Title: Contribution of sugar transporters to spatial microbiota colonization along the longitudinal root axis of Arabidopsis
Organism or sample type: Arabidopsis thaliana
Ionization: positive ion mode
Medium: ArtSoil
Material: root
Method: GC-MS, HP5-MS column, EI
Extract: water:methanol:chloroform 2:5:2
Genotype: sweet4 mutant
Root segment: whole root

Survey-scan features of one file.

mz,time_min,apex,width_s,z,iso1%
261.2,23.92,8.3e3,2,1,21
354.3,23.92,8.1e3,2,-,-
283.1,23.92,6.8e3,5,1,30
94.1,23.92,6.7e3,2,-,-
287.2,23.92,6.5e3,2,-,-
179.0,23.92,6.1e3,3,-,-
228.2,23.92,6.0e3,2,-,-
156.0,23.92,6.0e3,2,-,-
221.2,23.92,5.8e3,3,-,-
139.1,23.92,5.7e3,2,1,18
235.2,23.92,5.6e3,2,1,23
200.1,23.92,5.4e3,2,-,-
234.2,23.92,5.4e3,2,-,-
368.3,23.92,5.3e3,2,-,-
172.1,23.92,5.0e3,2,-,-
204.1,23.92,5.0e3,3,-,-
196.1,23.92,4.8e3,2,-,-
181.1,23.92,4.8e3,2,-,-
92.1,23.92,4.7e3,2,-,-
183.1,23.92,4.6e3,2,-,-
116.1,23.92,4.5e3,3,-,-
395.3,23.92,4.4e3,2,-,-
367.3,23.92,4.3e3,2,-,-
128.1,23.92,4.2e3,2,-,-
178.1,23.92,3.8e3,3,-,-
89.0,23.92,3.7e3,3,-,-
80.0,23.92,3.7e3,3,-,-
72.0,23.92,3.4e3,3,-,-
186.1,23.92,3.4e3,2,-,-
182.1,23.92,3.3e3,2,-,-
168.1,23.92,2.8e3,2,-,-
61.0,23.92,2.7e3,3,-,-
339.2,23.92,2.7e3,2,-,-
250.1,23.92,2.5e3,2,-,-
184.0,23.92,2.2e3,4,-,-
198.1,23.92,2.2e3,3,-,-
180.0,23.92,2.2e3,3,-,-
223.0,23.92,1.9e3,5,-,-
297.1,23.92,1.8e3,2,-,-
296.2,23.92,1.3e3,3,-,-
